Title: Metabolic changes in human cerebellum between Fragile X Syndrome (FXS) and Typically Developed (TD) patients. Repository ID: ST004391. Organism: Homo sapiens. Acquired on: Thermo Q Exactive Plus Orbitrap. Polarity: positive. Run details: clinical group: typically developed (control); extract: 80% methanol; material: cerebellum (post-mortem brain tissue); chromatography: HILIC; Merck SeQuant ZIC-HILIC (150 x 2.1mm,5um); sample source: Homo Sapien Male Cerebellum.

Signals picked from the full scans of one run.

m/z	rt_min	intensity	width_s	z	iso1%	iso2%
159.157	7.54	2.4e4	13	-	-	-
138.092	7.54	2.3e4	15	-	-	-
84.064	7.54	2.1e4	15	-	-	-
257.153	7.56	2.3e5	26	-	-	-
147.077	7.56	1.9e5	18	-	-	-
300.166	7.56	1.4e5	13	-	-	-
429.208	7.56	9.6e4	12	-	-	-
213.094	7.56	8.6e4	50	-	-	-
403.132	7.56	6.6e4	13	-	-	-
221.042	7.56	6.1e4	15	-	-	-
274.983	7.56	5.2e4	13	-	-	-
381.150	7.56	4.3e4	28	-	-	-
182.104	7.56	4.0e4	31	-	-	-
419.097	7.56	3.6e4	22	-	-	-
180.067	7.56	3.5e4	34	-	-	-
178.950	7.56	3.4e4	16	-	-	-
293.063	7.56	3.2e4	10	-	-	-
332.941	7.56	2.8e4	9	-	-	-
174.957	7.59	1.7e5	18	-	-	-
190.082	7.59	1.0e5	10	-	-	-
270.120	7.59	1.0e5	23	-	-	-
216.981	7.59	8.1e4	15	-	-	-
220.064	7.59	6.4e4	9	-	-	-
175.955	7.59	5.6e4	18	-	-	-
228.144	7.59	4.9e4	9	-	-	-
129.055	7.59	4.0e4	32	-	-	-
88.073	7.59	3.7e4	26	-	-	-
358.013	7.59	3.5e4	6	-	-	-
228.108	7.59	3.4e4	6	-	-	-
353.207	7.59	2.7e4	25	-	-	-
230.175	7.59	2.6e4	18	-	-	-
235.112	7.59	2.5e4	18	-	-	-
334.938	7.59	2.4e4	7	-	-	-
215.983	7.61	1.5e5	18	-	-	-
290.182	7.61	1.3e5	13	-	-	-
256.139	7.61	6.9e4	10	-	-	-
101.071	7.61	5.9e4	37	-	-	-
331.209	7.61	4.5e4	18	-	-	-
147.055	7.61	3.1e4	34	-	-	-
149.060	7.61	3.1e4	23	-	-	-
112.896	7.61	3.0e4	9	-	-	-
297.242	7.61	2.9e4	41	-	-	-
384.150	7.61	2.8e4	12	-	-	-
276.979	7.61	2.7e4	9	-	-	-
147.065	7.61	2.3e4	20	-	-	-
279.101	7.64	7.2e4	26	-	-	-
236.113	7.64	6.4e4	16	-	-	-
203.053	7.64	5.1e4	38	-	-	-
286.115	7.64	3.9e4	7	-	-	-
96.922	7.64	3.9e4	15	-	-	-
130.050	7.64	3.1e4	6	-	-	-
216.123	7.64	2.8e4	25	-	-	-
258.156	7.64	2.7e4	9	-	-	-
127.100	7.64	2.4e4	9	-	-	-
130.106	7.64	2.2e4	12	-	-	-
192.138	7.64	2.0e4	13	-	-	-
270.109	7.66	1.1e5	10	-	-	-
192.087	7.66	8.5e4	10	-	-	-
176.953	7.66	6.8e4	18	-	-	-
292.036	7.66	2.6e4	9	-	-	-
248.113	7.69	2.5e5	9	-	-	-
176.128	7.69	1.5e5	12	-	-	-
337.161	7.69	1.4e5	10	-	-	-
150.113	7.69	6.3e4	19	-	-	-
708.513	7.69	5.1e4	55	-	-	-
80.948	7.69	4.7e4	15	-	-	-
286.150	7.69	3.6e4	16	-	-	-
685.203	7.69	2.4e4	19	-	-	-
163.071	7.71	2.9e5	20	1	8	-
314.085	7.71	1.0e5	12	-	-	-
230.186	7.71	2.9e4	7	-	-	-
249.037	7.74	9.5e4	18	-	-	-
241.130	7.74	6.8e4	15	-	-	-
346.124	7.74	5.8e4	13	-	-	-
178.123	7.74	4.1e4	38	-	-	-
234.067	7.74	4.1e4	12	-	-	-
214.071	7.74	4.0e4	9	-	-	-
303.119	7.74	3.2e4	9	-	-	-
234.185	7.74	3.2e4	25	-	-	-
126.092	7.74	2.9e4	10	-	-	-
124.041	7.74	2.9e4	19	-	-	-
489.361	7.74	2.7e4	10	-	-	-
234.108	7.76	2.3e5	25	-	-	-
173.092	7.76	1.3e5	13	-	-	-
187.072	7.76	8.3e4	18	-	-	-
311.091	7.76	6.1e4	12	-	-	-
256.090	7.76	6.1e4	20	-	-	-
265.103	7.76	6.0e4	13	-	-	-
144.928	7.76	4.6e4	6	-	-	-
213.085	7.76	4.4e4	7	-	-	-
126.103	7.76	4.0e4	29	-	-	-
192.123	7.76	3.8e4	6	-	-	-
128.954	7.76	3.6e4	6	-	-	-
106.087	7.78	2.8e5	15	-	-	-
204.098	7.78	2.6e5	20	-	-	-
351.158	7.78	2.4e5	12	1	18	-
275.135	7.78	2.2e5	20	1	12	-
226.080	7.78	9.1e4	12	-	-	-
174.076	7.78	6.3e4	10	-	-	-
161.092	7.78	6.0e4	13	-	-	-
297.117	7.78	5.6e4	12	-	-	-
187.108	7.78	5.3e4	25	-	-	-
128.071	7.78	4.8e4	15	-	-	-
174.112	7.78	2.8e4	16	-	-	-
233.113	7.81	1.7e5	12	-	-	-
317.193	7.81	1.1e5	9	-	-	-
186.088	7.81	7.0e4	16	-	-	-
474.161	7.81	6.8e4	9	-	-	-
159.076	7.81	6.6e4	7	-	-	-
242.054	7.81	6.1e4	7	-	-	-
283.101	7.81	5.9e4	6	-	-	-
348.069	7.83	2.7e5	9	-	-	-
139.988	7.83	2.6e5	13	-	-	-
355.171	7.83	2.5e5	10	-	-	-
279.048	7.83	2.0e5	12	-	-	-
365.105	7.83	1.2e5	13	-	-	-
354.077	7.83	9.2e4	9	-	-	-
445.165	7.83	8.8e4	9	-	-	-
141.114	7.83	7.1e4	60	-	-	-
304.161	7.83	6.2e4	9	-	-	-
180.087	7.83	5.7e4	13	-	-	-
130.123	7.83	4.7e4	48	-	-	-
164.029	7.86	2.5e5	10	-	-	-
216.008	7.86	2.3e5	9	-	-	-
193.082	7.86	1.9e5	12	-	-	-
144.982	7.86	1.9e5	16	-	-	-
203.139	7.86	1.9e5	9	-	-	-
251.017	7.86	1.5e5	7	-	-	-
381.079	7.86	1.1e5	7	-	-	-
180.003	7.86	1.0e5	6	-	-	-
84.045	7.86	9.8e4	7	-	-	-
146.980	7.86	8.2e4	15	-	-	-
338.182	7.86	8.2e4	9	-	-	-
273.108	7.86	7.2e4	6	-	-	-
175.071	7.86	4.7e4	9	-	-	-
576.193	7.86	4.3e4	7	-	-	-
219.134	7.88	2.9e5	9	-	-	-
255.145	7.88	1.9e5	15	-	-	-
344.168	7.90	1.6e5	6	-	-	-
331.054	7.90	1.3e5	6	-	-	-
102.128	7.93	1.7e5	73	-	-	-
87.056	8.05	2.8e5	16	-	-	-
72.056	8.07	2.2e5	16	-	-	-
115.123	8.19	2.7e5	19	-	-	-
249.144	8.22	2.5e5	12	-	-	-
233.113	8.22	8.8e4	6	-	-	-
136.022	8.24	2.8e5	257	-	-	-
151.048	8.24	1.9e5	6	-	-	-
163.054	8.24	1.8e5	40	-	-	-
318.177	8.24	1.1e5	9	-	-	-
284.080	8.24	9.0e4	32	-	-	-
330.006	8.24	6.6e4	10	-	-	-
278.125	8.26	1.7e5	14	-	-	-
204.098	8.26	1.6e5	13	-	-	-
293.145	8.26	1.4e5	9	-	-	-
367.150	8.26	1.3e5	10	-	-	-
328.011	8.26	1.1e5	13	-	-	-
198.017	8.26	1.1e5	29	-	-	-
272.185	8.26	8.1e4	10	-	-	-
89.080	8.29	2.8e5	111	-	-	-
262.176	8.29	2.7e5	10	-	-	-
110.027	8.29	2.0e5	7	-	-	-
374.214	8.29	8.9e4	9	-	-	-
211.029	8.29	7.8e4	9	-	-	-
160.108	8.29	6.9e4	32	-	-	-
158.081	8.29	6.4e4	32	-	-	-
222.968	8.29	4.7e4	13	-	-	-
251.036	8.31	3.5e5	10	-	-	-
147.084	8.31	2.0e5	14	-	-	-
244.023	8.31	2.0e5	14	-	-	-
522.120	8.31	1.8e5	9	-	-	-
773.075	8.31	1.4e5	9	-	-	-
189.123	8.31	1.3e5	13	-	-	-
147.060	8.31	9.9e4	10	-	-	-
136.590	8.31	9.4e4	12	-	-	-
286.151	8.31	8.2e4	12	-	-	-
647.134	8.31	8.0e4	7	-	-	-
419.087	8.31	7.7e4	10	-	-	-
501.066	8.31	6.5e4	6	-	-	-
271.153	8.31	5.8e4	6	-	-	-
420.015	8.31	5.7e4	12	-	-	-
539.021	8.31	5.0e4	10	-	-	-
110.060	8.31	3.9e4	23	-	-	-
130.046	8.34	2.6e5	6	-	-	-
131.047	8.34	1.8e5	12	-	-	-
198.007	8.34	1.8e5	36	-	-	-
523.048	8.34	1.8e5	9	-	-	-
358.164	8.34	1.7e5	16	-	-	-
108.012	8.34	1.6e5	10	-	-	-
398.033	8.34	1.5e5	13	-	-	-
143.049	8.34	1.5e5	12	-	-	-
171.080	8.34	1.3e5	14	-	-	-
127.022	8.34	1.3e5	9	-	-	-
263.995	8.34	1.1e5	14	-	-	-
337.011	8.34	9.3e4	12	-	-	-
304.114	8.34	9.1e4	12	-	-	-
147.066	8.34	8.0e4	6	-	-	-
128.082	8.34	5.7e4	10	-	-	-
84.081	8.34	5.4e4	25	-	-	-
414.007	8.34	4.8e4	6	-	-	-
